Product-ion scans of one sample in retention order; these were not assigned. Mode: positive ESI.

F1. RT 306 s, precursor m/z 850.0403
- high: 808.006
- mid: 809.038 808.998 236.967 189.943 675.993 807.826 271.127 365.118 809.991
- low: 522.941 492.222 563.969 319.954 536.935 811.018 375.041 473.177 263.117 695.883 583.939 689.006

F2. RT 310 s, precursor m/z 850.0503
- high: 808.010
- mid: 807.946 228.911 808.995 676.012 338.921 675.983 848.004
- low: 267.050 482.037 564.016 319.942 143.062 807.787 419.055 267.066 543.921 808.901 300.912 337.090 808.769 426.086

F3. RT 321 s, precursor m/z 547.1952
- high: 337.103
- mid: 338.108
- low: 233.081 339.100 339.123 390.035 338.701 487.077 365.151 400.053 338.046 302.990 417.085 261.112 357.207 283.018 338.014 234.088 335.157 459.107 355.093 391.144

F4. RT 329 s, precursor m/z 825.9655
- high: 825.967
- mid: 245.923 581.959 337.173 543.060 245.886 365.140 275.905 334.910 337.907 787.326 177.109 175.986 582.920 150.953 546.594 322.986 653.082 693.962 693.920 467.928 472.993

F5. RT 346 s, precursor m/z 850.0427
- high: 808.000 850.032
- mid: 451.971 808.994 656.979 517.947 205.111 583.926 248.053 167.931 633.210 635.954 245.922 246.930 339.210 431.846 675.954 815.103 289.137 635.988
- low: 267.055 406.977

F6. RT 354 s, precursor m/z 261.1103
- high: 261.113
- low: 254.921 196.994 121.965

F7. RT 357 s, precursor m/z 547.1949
- high: 337.107
- mid: 338.095 233.077
- low: 339.110 331.133 292.043 145.973 489.087 160.997 337.012 233.040 390.880 335.174 336.698 338.046 407.048 373.065 427.736 280.100 545.261 318.179 338.785

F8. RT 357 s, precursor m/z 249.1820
- high: 249.180
- low: 193.109 194.134 194.099 215.021 116.902 181.838 219.001 226.035

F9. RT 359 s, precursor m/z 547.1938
- high: 337.101
- mid: 233.076 338.109
- low: 337.044 234.073 339.118 233.014 113.001 300.094 499.301 508.108 336.978 301.130 336.957 365.135 453.972 261.061 339.223 407.015 277.070 347.200 334.060

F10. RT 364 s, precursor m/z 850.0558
- high: 808.001
- mid: 807.946 809.010 327.896 331.209 365.138 391.083 320.917 410.293 675.962 807.803 543.948 462.013 195.139
- low: 299.928 585.090 245.940 283.170 159.068 271.044 308.116 593.342

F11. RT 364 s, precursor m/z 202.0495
- high: 202.051
- mid: 159.972
- low: 155.978

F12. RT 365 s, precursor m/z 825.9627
- high: 331.148 107.049 693.945 206.993 149.050 245.890 337.090 463.149 338.119 695.945 517.293 821.852 207.042 253.938 328.013 287.063 419.106
- mid: 277.167 358.242 523.155 275.912 561.229

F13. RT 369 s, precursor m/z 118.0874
- high: 118.090
- mid: 118.063

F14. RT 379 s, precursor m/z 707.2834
- high: 365.136
- mid: 366.121 366.145
- low: 337.107 366.065 409.046 408.062 353.062 367.145 115.071 411.056 392.046 395.022 337.077 425.114 634.581 305.055 541.203 622.022 373.063 410.912 395.067

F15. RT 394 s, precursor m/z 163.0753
- high: 163.072
- mid: 105.037 104.998 105.013

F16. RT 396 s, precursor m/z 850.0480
- high: 807.995
- mid: 808.980 422.993 506.910 227.931 313.242 366.154 417.981 847.937 315.220 368.998 393.922 675.991 337.091 256.962 299.921 370.958 571.878 365.140 659.115
- low: 479.999 523.927

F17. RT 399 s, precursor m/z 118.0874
- high: 118.090
- low: 118.018 117.065

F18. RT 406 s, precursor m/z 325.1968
- high: 325.193
- mid: 265.251 303.038 174.013 171.135
- low: 307.141 267.236 323.144 105.028 127.149 180.977 295.864 81.941 266.149

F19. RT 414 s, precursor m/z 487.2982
- high: 487.305 431.233
- mid: 319.108 375.180 263.040 432.246 376.177 375.148
- low: 263.010 175.034 233.062 264.029 299.145 243.878 263.121 320.090 436.147 189.038 339.219 411.052 431.089 273.126

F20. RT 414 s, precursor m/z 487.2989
- high: 375.168 431.229
- mid: 319.103 263.045 431.179 264.034 432.222
- low: 319.035 265.043 376.127 179.113 365.158 376.175 449.245 485.309 160.992 223.081 320.105 279.159 338.922 301.209 337.112

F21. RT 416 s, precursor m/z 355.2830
- high: 331.324 313.267 315.298 332.295 139.070
- mid: 263.221 333.314 349.315 117.096 131.090 181.098 247.980 99.064 105.019 353.359 241.296 313.053 260.861 350.883 117.067 349.231 338.737

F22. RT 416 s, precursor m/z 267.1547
- high: 167.069 197.006
- mid: 152.007

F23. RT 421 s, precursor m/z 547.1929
- high: 337.106
- mid: 338.102
- low: 233.090 338.034 261.115 373.170 339.238 232.988 513.146 183.106 234.089 360.910 326.231 512.225 363.944 399.163 186.116 329.366 337.871 453.532 101.035 124.008

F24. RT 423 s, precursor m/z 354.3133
- high: 331.297
- mid: 313.291 221.222 305.270 336.288 314.268 333.305 295.023 221.006 207.000
- low: 308.212 302.768 322.729

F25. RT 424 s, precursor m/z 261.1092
- high: 261.107
- low: 137.099 185.725

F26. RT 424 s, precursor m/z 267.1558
- high: 267.158
- mid: 267.127
- low: 267.329 267.001 267.205 267.248

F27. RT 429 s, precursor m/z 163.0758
- high: 163.076
- low: 105.037

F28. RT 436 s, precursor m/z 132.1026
- high: 132.101
- mid: 86.097

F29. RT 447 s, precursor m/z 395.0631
- high: 337.113
- mid: 338.109 354.310 337.146
- low: 370.199 393.299 353.285 326.192 249.073 289.280 237.999 208.018 257.948

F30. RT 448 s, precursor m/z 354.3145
- high: 354.316
- mid: 332.300 331.287 313.299 330.067 333.298 248.041 184.067 269.967 118.081 163.070
- low: 101.041 105.033 100.071 349.314 95.066 97.019 352.171 117.058 293.251 314.287 112.945

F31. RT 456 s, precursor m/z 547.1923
- high: 337.107
- mid: 233.081 338.106
- low: 337.053 234.081 243.093 282.162 338.068 429.826 339.116 235.039 545.223 229.133 235.079 232.052 267.127 474.932 417.044 131.958 428.100 337.182

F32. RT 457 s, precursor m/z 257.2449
- high: 163.152 111.079 185.163
- mid: 149.128 140.934

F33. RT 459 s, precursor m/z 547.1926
- high: 337.109
- mid: 338.106 233.079
- low: 233.059 95.085 340.200 244.852 339.043 431.236 315.015 365.138 486.957 337.006 214.996 338.073 339.127 521.063 371.160 340.321 226.842 265.243

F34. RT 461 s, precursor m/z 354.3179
- high: 331.297 354.318
- mid: 349.311 332.284 331.258 132.084 314.283 118.073 349.285
- low: 351.330 313.260 333.297 254.219 121.064 199.190 222.056 349.863 274.815 288.060

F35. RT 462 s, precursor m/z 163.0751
- high: 163.073 105.037
- mid: 105.020

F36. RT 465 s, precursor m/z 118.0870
- high: 94.942

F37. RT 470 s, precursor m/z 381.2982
- high: 381.293
- mid: 322.210
- low: 357.203 337.138 293.028

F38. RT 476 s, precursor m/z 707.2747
- high: 365.139
- low: 337.094 366.131 367.151 395.045 338.083 580.347 237.148 367.108 704.566 412.380 225.031 366.065 383.231 530.242 338.120 365.022 299.066 704.650 687.573 245.120 345.086

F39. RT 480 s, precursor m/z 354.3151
- high: 331.307
- mid: 332.311 117.074 352.207 333.301 147.082 331.260 313.264 268.936 139.124 296.295
- low: 167.118 99.059 145.103 264.270 314.284 251.265 135.018 222.061 329.943 336.297 311.261

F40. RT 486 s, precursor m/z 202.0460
- high: 114.954 186.146 87.030 181.020
- mid: 196.974 162.904 197.987

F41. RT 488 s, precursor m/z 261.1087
- high: 261.108
- low: 209.959

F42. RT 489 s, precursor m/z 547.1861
- high: 337.102
- mid: 337.064
- low: 338.095 233.082 336.186 339.105 233.058 369.754 193.013 236.023 338.123 168.041 337.974 338.027 377.226 510.174 502.765 116.132 268.296

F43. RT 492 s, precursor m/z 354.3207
- high: 331.297 354.322
- mid: 332.311 131.094 99.062 195.208 113.079 178.062 153.162 149.083 332.209
- low: 320.214 214.189 147.092 349.219 97.048 277.241 330.892 349.829 203.191 350.320 184.896

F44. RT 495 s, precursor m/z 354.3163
- high: 331.301
- mid: 354.319 350.938 313.294 331.272
- low: 229.093 349.323 263.245 332.271 265.247 177.128 331.220 314.294 222.059 247.063 200.070

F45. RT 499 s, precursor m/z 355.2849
- high: 331.310 117.070 353.224 222.052 131.087 177.094 111.079 216.035 218.924 162.093 315.214
- mid: 222.019 313.297 352.980 331.271 332.311 296.309 348.903 352.251 283.249 112.846 350.293

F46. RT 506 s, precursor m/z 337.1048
- high: 337.106
- low: 321.314 198.184 226.216 97.103 128.102 149.131 123.101 114.095 100.079 212.202 332.212 125.133 279.291

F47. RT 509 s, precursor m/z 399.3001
- high: 399.303
- mid: 177.141 339.171 163.076 310.794
- low: 201.165 259.244 337.097 397.377 317.032 201.147 338.104 296.899 174.010 341.993

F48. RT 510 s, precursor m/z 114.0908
- high: 114.091
- mid: 93.957

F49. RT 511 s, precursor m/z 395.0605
- high: 337.105
- mid: 161.128 85.108 195.125 358.932 309.325 323.229 159.114 337.017 393.307
- low: 305.295 338.094 379.293 338.319 393.259 393.020 383.147 79.894 148.919 328.703 254.294

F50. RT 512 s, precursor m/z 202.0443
- high: 132.948 167.886

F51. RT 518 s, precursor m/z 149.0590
- high: 149.055
- mid: 106.039
- low: 80.854

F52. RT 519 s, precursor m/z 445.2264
- high: 443.335
- mid: 315.108 333.129 175.035 241.007 360.029 375.000 180.065 221.144 305.000 174.986 333.094 291.146 345.208 248.941 389.157 345.183 442.474 429.099 216.973 431.107 443.465

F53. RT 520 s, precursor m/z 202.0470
- high: 155.972
- mid: 198.968 137.960

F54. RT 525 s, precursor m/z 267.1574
- high: 267.155
- low: 249.116 111.993

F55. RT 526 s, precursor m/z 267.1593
- high: 267.159
- low: 188.056

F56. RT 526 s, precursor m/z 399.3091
- high: 399.310
- mid: 337.108 338.348 338.114 299.148 234.081
- low: 228.132 256.925 163.082 316.015 397.315 375.985

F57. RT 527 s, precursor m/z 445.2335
- high: 445.236
- mid: 333.106 443.328
- low: 161.116 360.030 149.026 277.041 233.078 179.063 343.158 193.105 334.115 442.453 429.088 315.056 358.261 443.298

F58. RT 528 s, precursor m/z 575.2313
- high: 337.110 261.111 365.142
- mid: 365.127 338.113 366.145 262.105 337.051 217.022 364.990
- low: 339.130 413.385 378.302 268.218 572.240 483.675 233.067 365.861 361.281 257.754 334.355 555.184

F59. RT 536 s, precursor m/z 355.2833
- high: 222.014 295.192
- mid: 344.316

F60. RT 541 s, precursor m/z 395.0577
- high: 337.106
- mid: 199.147 338.106
- low: 219.201 247.216 134.108 128.081 233.199 173.138 379.323 201.151 257.059 281.223 342.078

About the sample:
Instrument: maXis
Run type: blank
Method: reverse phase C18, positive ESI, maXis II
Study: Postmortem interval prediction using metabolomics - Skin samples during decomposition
